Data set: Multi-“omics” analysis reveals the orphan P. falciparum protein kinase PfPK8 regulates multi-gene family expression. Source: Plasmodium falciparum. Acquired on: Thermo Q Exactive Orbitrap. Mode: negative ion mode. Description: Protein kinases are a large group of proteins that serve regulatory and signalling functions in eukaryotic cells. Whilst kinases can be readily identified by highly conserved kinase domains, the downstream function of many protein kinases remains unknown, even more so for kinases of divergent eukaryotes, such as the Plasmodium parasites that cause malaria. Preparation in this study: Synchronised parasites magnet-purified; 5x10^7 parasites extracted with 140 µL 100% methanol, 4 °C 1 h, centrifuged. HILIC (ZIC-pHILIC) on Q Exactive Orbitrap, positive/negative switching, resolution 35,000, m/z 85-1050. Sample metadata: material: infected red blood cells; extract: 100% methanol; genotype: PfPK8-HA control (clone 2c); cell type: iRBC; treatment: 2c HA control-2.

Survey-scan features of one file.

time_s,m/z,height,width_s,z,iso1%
729,309.074,5.4e4,12,-,-
730,531.255,1.6e5,17,1,31
730,504.211,1.3e5,14,1,27
730,306.049,9.6e4,47,-,-
732,92.928,3.1e5,6,-,-
733,757.424,1.7e5,15,1,35
733,487.230,4.7e4,12,-,-
734,245.114,3.9e5,18,1,11
734,216.099,1.5e5,14,-,-
734,760.425,6.0e4,12,-,-
735,211.001,1.3e5,13,-,-
735,201.077,6.0e4,18,-,-
735,174.828,4.7e4,14,-,-
737,759.422,1.8e5,14,-,-
737,241.094,1.7e5,18,-,-
737,290.088,1.5e5,21,1,9
737,112.993,1.5e5,5,-,-
737,136.892,8.1e4,35,-,-
737,140.919,8.1e4,21,-,-
737,405.108,7.1e4,11,-,-
737,162.839,4.2e5,9,-,-
737,160.842,4.1e5,9,-,-
737,201.802,2.7e5,8,-,-
737,188.016,1.4e5,13,-,-
737,301.936,1.1e5,13,-,-
737,303.933,1.0e5,13,-,-
737,177.845,9.4e4,8,-,-
737,142.917,9.1e4,18,-,-
737,179.842,8.5e4,8,-,-
738,186.019,4.1e5,15,-,-
738,136.878,8.5e4,21,-,-
739,141.031,1.0e5,11,-,-
739,191.056,9.5e4,14,-,-
739,406.211,5.6e4,8,-,-
740,94.925,4.2e5,14,-,-
740,389.168,3.4e5,18,1,16
740,96.964,2.5e5,18,-,-
740,299.136,2.5e5,15,-,-
740,335.113,1.2e5,13,-,-
740,221.994,7.9e4,14,-,-
740,642.347,6.1e4,9,-,-
741,256.059,1.5e5,23,-,-
741,400.129,5.9e4,10,-,-
741,258.056,4.7e4,15,-,-
742,303.084,2.1e5,19,-,-
742,258.135,1.4e5,47,-,-
742,244.119,1.0e5,46,-,-
742,276.109,9.2e4,17,-,-
742,331.150,6.9e4,18,-,-
742,596.403,5.4e4,13,-,-
743,257.151,2.9e5,49,-,-
743,98.974,1.7e5,11,-,-
743,161.046,1.3e5,32,-,-
743,597.386,1.3e5,41,-,-
743,437.224,1.2e5,40,-,-
743,247.062,1.2e5,32,-,-
743,503.301,1.1e5,29,-,-
743,138.875,1.0e5,19,-,-
743,242.140,9.5e4,148,-,-
743,293.127,8.6e4,39,-,-
743,177.040,8.5e4,14,-,-
743,462.140,8.2e4,10,-,-
743,298.116,7.9e4,15,-,-
743,209.060,7.8e4,15,-,-
743,312.086,6.9e4,9,-,-
743,223.992,6.4e4,14,-,-
743,941.643,5.7e4,7,-,-
743,631.396,5.6e4,18,-,-
743,170.997,5.0e4,9,-,-
743,215.104,4.8e4,16,-,-
744,96.976,2.6e5,11,-,-
744,112.993,2.6e5,11,-,-
744,329.153,2.1e5,36,-,-
744,164.048,1.7e5,11,-,-
744,218.052,9.2e4,37,-,-
744,311.169,7.7e4,162,-,-
744,399.188,6.5e4,11,-,-
744,166.045,6.2e4,9,-,-
744,273.101,5.7e4,14,-,-
745,426.163,2.4e5,13,1,23
745,303.002,1.4e5,13,-,-
745,112.997,8.9e4,7,-,-
745,207.054,7.4e4,12,-,-
745,436.230,6.6e4,19,-,-
745,297.047,4.9e4,12,-,-
745,224.165,4.7e4,6,-,-
746,215.033,1.4e5,32,-,-
746,313.042,1.3e5,13,-,-
746,304.999,4.9e4,11,-,-
747,171.078,3.9e5,14,1,12
747,631.247,2.2e5,15,-,-
747,98.959,1.4e5,20,-,-
747,225.099,1.1e5,13,-,-
747,422.214,1.0e5,41,-,-
747,294.179,9.6e4,18,-,-
747,295.050,7.4e4,27,-,-
747,188.093,5.5e4,13,-,-
747,273.073,5.4e4,10,-,-
747,385.137,5.3e4,14,-,-
747,319.240,4.8e4,22,-,-
748,302.136,4.7e5,13,1,13
748,435.227,3.2e5,38,-,-
748,311.045,3.0e5,13,-,-
748,242.115,2.7e5,12,-,-
748,277.132,2.0e5,37,-,-
748,263.134,1.7e5,44,-,-
748,744.555,1.7e5,157,-,-
748,258.182,1.6e5,21,-,-
748,435.119,1.6e5,12,-,-
748,342.076,1.3e5,13,-,-
748,96.981,1.1e5,8,-,-
748,211.991,1.1e5,10,-,-
748,169.834,8.7e4,7,-,-
748,130.957,8.3e4,21,-,-
748,325.184,8.2e4,19,-,-
748,939.642,8.1e4,24,1,56
748,171.006,6.6e4,9,-,-
748,475.306,6.6e4,14,-,-
748,278.164,6.6e4,10,-,-
748,279.129,6.0e4,32,-,-
748,789.548,5.8e4,18,-,-
748,258.154,5.4e4,33,-,-
749,261.138,4.7e5,43,-,-
749,423.208,1.5e5,44,1,26
749,154.062,1.2e5,32,-,-
749,243.135,8.0e4,25,-,-
749,215.056,5.1e4,13,-,-
749,120.046,5.0e4,25,-,-
749,357.087,4.7e4,12,-,-
750,164.035,4.0e5,37,-,-
750,229.048,4.0e5,28,1,10
750,572.080,3.0e5,13,1,21
750,164.839,2.1e5,7,-,-
750,304.016,1.5e5,36,-,-
750,471.215,1.2e5,12,-,-
750,306.013,1.2e5,23,-,-
750,863.565,1.2e5,43,1,59
750,205.075,7.9e4,13,-,-
750,249.137,7.5e4,20,-,-
750,160.062,6.2e4,25,-,-
750,225.972,5.4e4,6,-,-
750,166.975,5.3e4,7,-,-
751,152.048,4.2e5,12,-,-
751,112.979,2.9e5,10,-,-
751,96.964,2.6e5,5,-,-
751,405.227,2.1e5,47,-,-
751,243.099,1.7e5,30,-,-
751,199.001,1.6e5,13,-,-
751,289.104,1.1e5,12,-,-
751,112.971,9.8e4,9,-,-
751,208.935,8.8e4,15,-,-
751,294.159,5.5e4,20,-,-
752,219.045,4.1e5,37,-,-
752,98.974,3.4e5,17,-,-
752,154.045,1.6e5,13,-,-
752,209.994,1.4e5,12,-,-
752,150.887,1.3e5,37,-,-
752,368.158,1.1e5,18,-,-
752,632.251,7.9e4,15,-,-
752,356.219,6.8e4,11,-,-
752,630.038,5.7e4,6,-,-
752,487.380,4.9e4,8,-,-
752,268.801,4.7e4,12,-,-
753,96.922,1.6e5,28,-,-
753,352.092,1.3e5,13,-,-
753,181.039,6.9e4,12,-,-
753,361.974,6.2e4,5,-,-
753,354.089,5.5e4,10,-,-
754,316.115,3.4e5,15,1,17
754,494.189,2.5e5,13,-,-
754,152.884,1.4e5,36,-,-
754,456.174,1.0e5,14,-,-
754,230.086,5.9e4,18,-,-
754,236.105,5.8e4,25,-,-
754,249.057,5.6e4,10,-,-
755,169.098,2.0e5,32,-,-
755,388.019,9.4e4,15,-,-
755,134.943,6.2e4,19,-,-
756,112.974,3.6e5,4,-,-
756,96.960,3.0e5,7,-,-
756,96.980,9.7e4,17,-,-
756,445.699,5.9e4,11,-,-
756,291.209,5.1e4,22,-,-
756,112.896,4.7e4,14,-,-
757,165.040,4.0e5,17,-,-
757,110.899,1.9e5,33,-,-
757,446.191,4.8e4,11,-,-
758,132.946,1.9e5,18,-,-
758,136.863,1.7e5,48,-,-
758,98.960,1.5e5,8,-,-
758,142.973,9.7e4,9,-,-
758,140.976,9.3e4,8,-,-
758,195.976,8.8e4,9,-,-
758,366.037,8.8e4,10,-,-
758,100.971,7.6e4,22,-,-
758,495.192,6.4e4,12,-,-
758,197.973,5.5e4,9,-,-
758,201.113,5.1e4,7,-,-
758,230.103,4.9e4,28,-,-
759,528.237,2.2e5,10,2,43
